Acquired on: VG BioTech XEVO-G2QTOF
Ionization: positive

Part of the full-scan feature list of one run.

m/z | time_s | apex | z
130.050 | 143 | 1.3e2 | -
219.131 | 143 | 2.5e2 | -
141.957 | 143 | 3.6e2 | -
158.077 | 143 | 1.4e2 | -
308.087 | 143 | 1.2e2 | -
384.119 | 144 | 2.0e2 | -
169.978 | 144 | 3.7e2 | -
186.956 | 144 | 3.7e2 | -
169.048 | 144 | 2.0e2 | -
331.079 | 144 | 1.8e2 | -
184.983 | 144 | 1.4e2 | -
127.077 | 144 | 1.2e2 | -
169.052 | 144 | 3.2e2 | -
102.012 | 144 | 1.7e2 | -
199.992 | 144 | 1.2e2 | -
113.961 | 144 | 1.7e2 | -
171.063 | 144 | 1.2e2 | -
141.961 | 145 | 2.9e2 | -
130.007 | 145 | 2.7e2 | -
102.013 | 146 | 1.8e2 | -
188.956 | 146 | 1.2e2 | -
169.973 | 146 | 2.1e2 | -
149.929 | 146 | 1.4e2 | -
158.080 | 146 | 3.9e2 | -
171.997 | 146 | 1.4e2 | -
90.505 | 146 | 1.3e2 | -
234.112 | 146 | 1.3e2 | -
481.218 | 147 | 2.8e2 | -
308.090 | 147 | 1.7e2 | -
273.060 | 149 | 3.6e2 | -
762.115 | 149 | 3.2e2 | -
296.151 | 149 | 2.3e2 | -
482.209 | 149 | 1.6e2 | -
98.982 | 149 | 1.4e2 | -
658.154 | 149 | 1.2e2 | -
396.130 | 149 | 3.1e2 | -
181.050 | 149 | 2.4e2 | -
762.101 | 149 | 2.3e2 | -
189.124 | 149 | 1.8e2 | -
689.166 | 149 | 1.8e2 | -
353.076 | 149 | 1.7e2 | -
516.228 | 149 | 1.7e2 | -
370.119 | 149 | 1.4e2 | -
852.101 | 149 | 1.2e2 | -
707.178 | 150 | 3.6e2 | -
710.225 | 150 | 2.3e2 | -
724.202 | 150 | 1.4e2 | -
151.037 | 150 | 1.2e2 | -
736.142 | 150 | 1.2e2 | -
135.039 | 150 | 1.2e2 | -
747.166 | 150 | 3.6e2 | -
393.057 | 150 | 2.6e2 | -
327.110 | 150 | 2.3e2 | -
319.079 | 150 | 2.1e2 | -
323.060 | 150 | 2.0e2 | -
382.060 | 150 | 1.6e2 | -
327.097 | 151 | 1.4e2 | -
135.044 | 151 | 1.7e2 | -
353.079 | 151 | 1.6e2 | -
164.040 | 151 | 1.4e2 | -
449.043 | 151 | 1.4e2 | -
219.050 | 151 | 1.3e2 | -
307.085 | 151 | 1.2e2 | -
705.164 | 151 | 4.1e2 | 1
166.083 | 151 | 2.8e2 | -
689.189 | 151 | 2.0e2 | -
148.061 | 151 | 1.6e2 | -
370.096 | 151 | 1.5e2 | -
153.090 | 151 | 1.2e2 | -
171.990 | 151 | 2.4e2 | -
179.033 | 151 | 2.4e2 | -
141.954 | 151 | 2.1e2 | -
708.184 | 151 | 1.5e2 | -
110.521 | 151 | 1.2e2 | -
660.177 | 152 | 3.2e2 | -
182.986 | 152 | 3.1e2 | -
337.089 | 152 | 2.7e2 | -
141.958 | 152 | 2.6e2 | -
397.195 | 152 | 2.2e2 | -
154.990 | 152 | 1.7e2 | -
171.100 | 152 | 1.8e2 | -
141.962 | 152 | 1.9e2 | -
243.135 | 152 | 1.3e2 | -
658.162 | 152 | 1.3e2 | -
141.952 | 153 | 1.2e2 | -
705.147 | 153 | 1.4e2 | -
122.096 | 153 | 1.3e2 | -
112.018 | 153 | 1.8e2 | -
207.048 | 153 | 1.8e2 | -
355.095 | 154 | 1.9e2 | -
111.020 | 154 | 3.2e2 | -
89.505 | 154 | 1.5e2 | -
96.960 | 154 | 1.2e2 | -
105.072 | 154 | 2.1e2 | -
139.039 | 154 | 1.5e2 | -
153.128 | 154 | 1.3e2 | -
102.012 | 154 | 1.3e2 | -
105.068 | 154 | 2.6e2 | -
188.955 | 154 | 1.5e2 | -
335.117 | 154 | 1.3e2 | -
335.103 | 155 | 3.3e2 | -
202.949 | 155 | 3.8e2 | -
207.052 | 155 | 1.2e2 | -
691.176 | 155 | 3.3e2 | -
199.989 | 155 | 1.3e2 | -
190.957 | 155 | 1.2e2 | -
342.219 | 155 | 1.3e2 | -
375.098 | 155 | 1.2e2 | -
169.976 | 155 | 3.1e2 | -
335.113 | 155 | 2.5e2 | -
171.994 | 155 | 2.1e2 | -
199.984 | 155 | 1.8e2 | -
128.951 | 156 | 3.1e2 | -
169.082 | 156 | 1.3e2 | -
342.211 | 156 | 1.3e2 | -
335.107 | 156 | 2.2e2 | -
660.173 | 156 | 1.8e2 | -
355.111 | 156 | 1.4e2 | -
111.019 | 156 | 3.4e2 | -
141.958 | 156 | 2.7e2 | -
375.113 | 156 | 2.1e2 | -
111.985 | 156 | 1.3e2 | -
127.075 | 156 | 1.3e2 | -
130.006 | 156 | 3.6e2 | -
148.060 | 156 | 1.5e2 | -
709.195 | 157 | 3.4e2 | -
186.953 | 157 | 2.5e2 | -
168.064 | 157 | 1.6e2 | -
149.929 | 157 | 1.4e2 | -
154.989 | 157 | 2.1e2 | -
128.948 | 157 | 2.1e2 | -
156.965 | 157 | 1.6e2 | -
691.177 | 157 | 1.6e2 | -
325.071 | 157 | 2.3e2 | -
710.208 | 157 | 1.5e2 | -
277.106 | 159 | 1.4e2 | -
115.077 | 159 | 1.2e2 | -
166.089 | 159 | 1.2e2 | -
517.152 | 159 | 1.2e2 | -
157.049 | 159 | 3.1e2 | -
761.101 | 159 | 2.9e2 | -
229.155 | 159 | 2.3e2 | -
1115.187 | 160 | 2.6e2 | -
129.055 | 160 | 2.0e2 | -
335.076 | 160 | 2.7e2 | -
139.039 | 160 | 2.1e2 | -
764.125 | 160 | 2.0e2 | -
1061.267 | 160 | 1.2e2 | -
1087.271 | 160 | 1.2e2 | -
307.083 | 161 | 2.5e2 | -
601.084 | 161 | 2.3e2 | -
271.060 | 161 | 1.8e2 | -
135.041 | 161 | 1.7e2 | -
180.038 | 161 | 1.5e2 | -
708.181 | 161 | 1.5e2 | -
186.052 | 161 | 1.4e2 | -
728.661 | 161 | 1.2e2 | -
1471.306 | 162 | 3.6e2 | -
183.065 | 162 | 2.8e2 | -
689.179 | 162 | 1.8e2 | -
515.135 | 162 | 1.8e2 | -
728.176 | 163 | 2.4e2 | -
335.082 | 163 | 2.4e2 | -
731.179 | 163 | 1.9e2 | -
151.037 | 163 | 1.6e2 | -
95.049 | 163 | 1.4e2 | -
1087.247 | 164 | 2.4e2 | 1
308.090 | 164 | 1.9e2 | -
498.010 | 164 | 1.8e2 | -
149.933 | 164 | 1.4e2 | -
169.086 | 164 | 1.3e2 | -
289.113 | 165 | 2.1e2 | -
375.102 | 165 | 2.0e2 | -
747.167 | 165 | 1.8e2 | -
454.031 | 165 | 1.3e2 | -
408.024 | 167 | 1.6e2 | -
130.051 | 167 | 1.5e2 | -
111.019 | 167 | 2.6e2 | -
113.963 | 167 | 1.8e2 | -
377.084 | 168 | 1.7e2 | -
308.097 | 168 | 1.4e2 | -
517.128 | 168 | 1.2e2 | -
146.059 | 168 | 3.3e2 | -
192.065 | 168 | 3.2e2 | -
182.983 | 168 | 1.9e2 | -
111.984 | 168 | 1.2e2 | -
449.030 | 168 | 1.2e2 | -
169.978 | 169 | 2.3e2 | -
425.086 | 169 | 2.1e2 | -
159.093 | 169 | 2.4e2 | -
171.991 | 169 | 2.1e2 | -
98.983 | 169 | 1.4e2 | -
141.960 | 170 | 2.1e2 | -
337.088 | 170 | 1.8e2 | -
325.098 | 170 | 1.8e2 | -
135.081 | 170 | 1.6e2 | -
199.992 | 170 | 1.3e2 | -
162.055 | 170 | 2.6e2 | -
354.099 | 170 | 1.9e2 | -
517.137 | 170 | 1.5e2 | -
